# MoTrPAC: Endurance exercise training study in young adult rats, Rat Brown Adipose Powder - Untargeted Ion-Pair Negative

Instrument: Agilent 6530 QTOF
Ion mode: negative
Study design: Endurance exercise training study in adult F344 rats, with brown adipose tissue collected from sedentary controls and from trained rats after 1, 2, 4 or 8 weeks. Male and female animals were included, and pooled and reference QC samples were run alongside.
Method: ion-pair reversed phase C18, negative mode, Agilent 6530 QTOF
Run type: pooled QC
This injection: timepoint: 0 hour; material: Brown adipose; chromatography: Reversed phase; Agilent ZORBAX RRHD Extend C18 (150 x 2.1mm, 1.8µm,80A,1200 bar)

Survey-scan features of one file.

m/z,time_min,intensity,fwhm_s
1132.006,14.35,3.1e3,36
1134.011,14.35,3.0e3,30
1016.001,14.35,3.0e3,29
1170.016,14.35,3.0e3,35
1012.993,14.35,2.9e3,32
1003.998,14.35,2.9e3,35
997.999,14.35,2.9e3,18
1166.010,14.35,2.8e3,20
973.996,14.35,2.8e3,36
1046.000,14.35,2.8e3,36
1000.004,14.35,2.5e3,8
963.998,14.35,2.4e3,35
512.286,14.35,2.3e3,16
918.987,14.35,2.3e3,33
946.988,14.35,2.2e3,31
958.990,14.35,2.1e3,26
979.979,14.37,1.1e4,36
744.923,14.37,4.6e3,4
1130.008,14.37,3.6e3,34
1102.009,14.37,3.5e3,38
1144.011,14.37,3.4e3,33
1142.012,14.37,3.4e3,36
1056.001,14.37,3.4e3,24
1120.008,14.37,3.3e3,34
1100.996,14.37,3.2e3,28
1176.012,14.37,3.1e3,31
1050.007,14.37,3.1e3,37
1126.009,14.37,3.1e3,40
1192.014,14.37,3.1e3,36
988.002,14.37,2.9e3,25
1022.993,14.37,2.8e3,26
960.991,14.37,2.5e3,33
560.259,14.37,2.4e3,9
909.995,14.37,2.2e3,28
350.111,14.39,1.1e4,5
435.084,14.39,5.2e3,5
774.981,14.39,4.9e3,5
544.260,14.39,4.6e3,36
605.034,14.39,4.4e3,5
307.146,14.39,3.8e3,4
859.963,14.39,3.7e3,8
690.007,14.39,3.6e3,4
1180.014,14.39,3.5e3,36
1072.006,14.39,3.5e3,30
1156.012,14.39,3.4e3,36
995.992,14.39,3.2e3,34
538.277,14.39,3.2e3,7
1080.004,14.39,3.1e3,24
1114.008,14.39,3.1e3,32
1168.015,14.39,3.1e3,36
1020.000,14.39,3.0e3,32
992.000,14.39,2.9e3,26
1002.991,14.39,2.6e3,25
945.995,14.39,2.1e3,34
567.295,14.40,5.8e3,5
1062.001,14.40,3.9e3,12
1172.013,14.40,3.4e3,35
1034.002,14.40,3.0e3,36
1194.016,14.40,3.0e3,38
970.000,14.40,2.6e3,38
1030.999,14.40,2.3e3,13
937.992,14.40,2.2e3,22
440.143,14.42,3.6e3,6
1023.999,14.42,3.3e3,37
1052.006,14.42,3.2e3,37
1048.007,14.42,3.2e3,27
1078.005,14.42,2.9e3,36
1044.001,14.42,2.9e3,37
1066.004,14.42,2.8e3,36
981.988,14.42,2.8e3,30
1036.006,14.42,2.8e3,26
1018.273,14.42,2.8e3,8
1056.009,14.42,2.7e3,9
961.995,14.42,2.4e3,18
947.995,14.42,2.2e3,16
940.001,14.42,2.1e3,39
503.297,14.44,9.9e3,4
566.291,14.44,3.9e3,4
1140.010,14.44,3.7e3,35
1124.005,14.44,3.6e3,25
1074.007,14.44,3.3e3,38
1086.005,14.44,3.2e3,31
1064.000,14.44,3.1e3,36
1106.007,14.44,3.0e3,40
1014.000,14.44,2.8e3,34
450.337,14.44,2.2e3,4
988.997,14.44,2.1e3,9
929.990,14.44,2.1e3,17
948.238,14.45,8.0e3,7
309.142,14.45,5.5e3,13
1042.141,14.45,4.6e3,8
1146.011,14.45,3.6e3,27
1184.011,14.45,3.3e3,32
1116.008,14.45,3.3e3,36
542.252,14.45,3.1e3,4
1122.005,14.45,3.0e3,32
1076.007,14.45,3.0e3,22
586.304,14.45,2.5e3,25
959.998,14.45,2.4e3,31
891.964,14.47,9.8e3,10
